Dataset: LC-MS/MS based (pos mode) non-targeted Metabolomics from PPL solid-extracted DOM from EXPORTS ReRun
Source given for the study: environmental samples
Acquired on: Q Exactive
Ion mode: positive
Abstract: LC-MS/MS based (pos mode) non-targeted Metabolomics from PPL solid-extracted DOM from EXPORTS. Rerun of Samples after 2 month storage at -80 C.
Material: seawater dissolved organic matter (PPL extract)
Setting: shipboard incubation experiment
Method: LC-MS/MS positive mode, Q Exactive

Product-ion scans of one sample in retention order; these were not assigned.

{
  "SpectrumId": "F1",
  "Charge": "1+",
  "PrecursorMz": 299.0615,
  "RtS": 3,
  "msms": [[73.047, 19], [91.058, 24], [221.754, 51], [256.233, 17], [268.996, 31], [285.029, 100], [299.061, 79]]
}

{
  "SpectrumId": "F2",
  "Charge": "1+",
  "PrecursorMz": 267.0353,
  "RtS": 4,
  "msms": [[73.047, 100], [91.058, 98], [99.003, 9], [211.025, 11], [222.881, 23], [227.021, 14], [229.001, 26], [252.982, 30], [265.020, 17], [267.033, 16]]
}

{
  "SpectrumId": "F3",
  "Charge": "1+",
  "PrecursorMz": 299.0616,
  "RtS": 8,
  "msms": [[73.047, 24], [76.987, 18], [91.058, 18], [220.251, 47], [225.042, 16], [262.830, 19], [268.996, 42], [283.026, 21], [285.029, 100], [299.063, 97]]
}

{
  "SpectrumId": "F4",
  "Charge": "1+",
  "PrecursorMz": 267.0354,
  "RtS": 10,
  "msms": [[73.047, 92], [91.058, 100], [182.089, 9], [215.967, 8], [225.046, 15], [227.022, 17], [229.002, 42], [252.983, 33], [265.021, 19], [267.033, 18]]
}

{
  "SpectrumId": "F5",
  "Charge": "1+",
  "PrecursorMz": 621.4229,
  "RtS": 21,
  "msms": [[74.097, 100], [147.185, 12], [183.162, 52], [185.158, 12]]
}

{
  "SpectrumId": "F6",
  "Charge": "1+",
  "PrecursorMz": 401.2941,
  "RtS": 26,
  "msms": [[74.097, 100], [147.186, 5], [183.162, 16], [217.248, 15], [303.340, 3]]
}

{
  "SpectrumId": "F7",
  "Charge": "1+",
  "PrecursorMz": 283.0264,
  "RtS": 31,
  "msms": [[186.060, 5], [187.063, 6], [190.989, 14], [191.990, 4], [200.973, 7], [218.984, 100], [219.985, 22], [232.015, 17], [259.963, 5], [260.010, 14]]
}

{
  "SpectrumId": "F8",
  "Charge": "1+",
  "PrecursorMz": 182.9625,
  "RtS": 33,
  "msms": [[98.978, 7], [116.989, 18], [126.973, 4], [134.999, 56], [144.983, 12], [153.009, 34], [160.082, 3], [162.994, 100], [172.978, 10]]
}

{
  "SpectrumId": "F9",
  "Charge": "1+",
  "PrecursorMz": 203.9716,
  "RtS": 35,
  "msms": [[83.015, 22], [100.025, 27], [101.025, 73], [118.035, 11], [119.036, 33], [180.960, 28], [180.982, 45], [197.992, 14], [198.969, 13], [198.992, 100]]
}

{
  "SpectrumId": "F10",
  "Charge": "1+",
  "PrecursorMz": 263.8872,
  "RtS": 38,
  "msms": [[64.016, 100], [80.948, 13], [82.945, 6], [146.029, 4], [147.032, 3], [258.882, 4]]
}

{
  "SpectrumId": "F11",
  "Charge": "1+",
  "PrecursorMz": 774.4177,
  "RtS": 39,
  "msms": [[80.948, 100], [82.945, 29], [96.922, 18], [98.919, 6], [112.896, 4], [290.787, 6], [292.785, 9], [294.782, 5]]
}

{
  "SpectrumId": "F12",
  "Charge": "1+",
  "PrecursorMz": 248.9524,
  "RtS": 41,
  "msms": [[80.948, 19], [96.922, 38], [128.019, 56], [130.017, 29], [146.030, 12], [202.920, 100], [211.953, 13], [220.931, 74], [225.937, 42], [243.947, 23]]
}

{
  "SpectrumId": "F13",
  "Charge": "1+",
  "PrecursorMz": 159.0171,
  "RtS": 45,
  "msms": [[58.954, 11], [99.980, 17], [117.991, 76], [136.001, 100], [154.012, 8], [159.017, 6]]
}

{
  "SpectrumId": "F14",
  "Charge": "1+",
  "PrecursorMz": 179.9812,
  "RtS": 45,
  "msms": [[82.014, 32], [100.025, 100], [118.035, 49], [174.976, 5], [179.981, 29]]
}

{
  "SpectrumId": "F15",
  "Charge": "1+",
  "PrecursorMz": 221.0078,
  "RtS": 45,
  "msms": [[73.047, 5], [80.948, 7], [82.014, 20], [91.058, 9], [100.025, 47], [118.035, 25], [136.046, 6], [179.981, 55], [197.992, 100], [216.003, 8]]
}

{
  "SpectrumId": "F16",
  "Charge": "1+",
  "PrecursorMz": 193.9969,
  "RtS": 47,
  "msms": [[72.938, 6], [82.014, 35], [91.024, 6], [100.025, 100], [113.964, 15], [118.035, 48], [131.974, 11], [179.981, 39], [181.997, 4], [188.991, 13]]
}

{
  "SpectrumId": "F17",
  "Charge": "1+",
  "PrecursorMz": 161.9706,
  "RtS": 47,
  "msms": [[82.014, 23], [100.025, 100], [102.903, 5], [116.071, 4], [117.980, 3], [118.035, 65], [120.989, 5], [138.999, 8]]
}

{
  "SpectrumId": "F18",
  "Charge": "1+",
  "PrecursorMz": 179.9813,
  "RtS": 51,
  "msms": [[82.014, 32], [100.025, 100], [118.035, 49], [162.090, 4], [174.976, 6], [179.981, 31]]
}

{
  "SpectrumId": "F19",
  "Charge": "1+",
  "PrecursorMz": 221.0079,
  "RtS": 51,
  "msms": [[57.034, 5], [73.047, 9], [82.014, 18], [91.058, 8], [100.025, 44], [118.035, 18], [179.981, 51], [197.992, 100], [203.118, 8], [216.001, 5]]
}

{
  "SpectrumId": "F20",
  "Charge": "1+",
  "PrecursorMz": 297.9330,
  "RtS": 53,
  "msms": [[66.970, 29], [70.066, 37], [84.081, 31], [94.065, 100], [95.086, 29], [100.076, 33], [160.810, 34], [274.900, 57], [280.155, 85], [292.927, 79]]
}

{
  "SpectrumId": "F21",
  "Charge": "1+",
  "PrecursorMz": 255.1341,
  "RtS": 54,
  "msms": [[180.959, 5], [190.945, 4], [195.112, 4], [208.955, 97], [226.964, 6], [231.971, 9], [237.087, 4], [237.124, 9], [249.876, 6], [255.136, 100]]
}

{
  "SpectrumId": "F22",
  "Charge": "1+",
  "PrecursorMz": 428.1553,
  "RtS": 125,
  "msms": [[57.071, 12], [74.097, 100], [83.078, 5], [91.054, 5], [149.060, 5], [159.007, 5], [166.815, 5], [208.907, 5], [273.088, 5], [392.105, 6]]
}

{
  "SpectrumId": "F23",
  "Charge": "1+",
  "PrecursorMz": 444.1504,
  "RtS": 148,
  "msms": [[57.071, 10], [74.097, 100], [119.842, 3]]
}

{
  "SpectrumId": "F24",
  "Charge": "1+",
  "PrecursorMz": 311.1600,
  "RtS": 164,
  "msms": [[126.055, 20], [149.096, 20], [154.050, 36], [173.096, 20], [177.091, 22], [205.085, 23], [248.128, 26], [293.118, 24], [293.150, 20], [311.158, 100]]
}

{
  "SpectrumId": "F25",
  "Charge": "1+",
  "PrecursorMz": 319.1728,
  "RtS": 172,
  "msms": [[74.097, 8], [143.086, 5], [157.101, 6], [185.096, 6], [199.076, 5], [213.090, 6], [227.106, 7], [255.101, 5], [273.115, 7], [319.171, 100]]
}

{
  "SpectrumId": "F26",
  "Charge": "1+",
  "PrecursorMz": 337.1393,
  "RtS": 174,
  "msms": [[74.097, 27], [157.101, 33], [173.096, 30], [201.091, 32], [217.085, 27], [231.101, 28], [273.115, 39], [291.132, 37], [319.126, 48], [337.136, 100]]
}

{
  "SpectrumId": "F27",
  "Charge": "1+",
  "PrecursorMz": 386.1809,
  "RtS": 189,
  "msms": [[57.071, 10], [74.097, 100], [190.160, 8], [231.101, 4], [259.096, 5], [305.100, 5], [323.111, 4], [333.094, 4], [333.132, 4], [351.105, 4]]
}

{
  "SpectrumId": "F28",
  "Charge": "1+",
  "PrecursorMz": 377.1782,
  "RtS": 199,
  "msms": [[74.097, 15], [157.101, 10], [185.095, 10], [199.111, 10], [239.105, 12], [285.111, 12], [313.106, 12], [331.119, 14], [359.113, 14], [377.174, 100]]
}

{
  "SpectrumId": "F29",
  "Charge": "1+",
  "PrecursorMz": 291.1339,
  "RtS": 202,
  "msms": [[124.076, 100], [136.076, 9], [168.066, 8], [173.096, 9], [185.096, 9], [245.129, 91], [246.111, 9], [247.145, 10], [273.119, 10], [291.133, 62]]
}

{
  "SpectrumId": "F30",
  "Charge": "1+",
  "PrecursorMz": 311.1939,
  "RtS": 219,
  "msms": [[74.097, 10], [159.081, 9], [161.096, 8], [173.096, 10], [177.091, 10], [205.085, 8], [219.101, 11], [247.094, 11], [279.167, 10], [311.195, 100]]
}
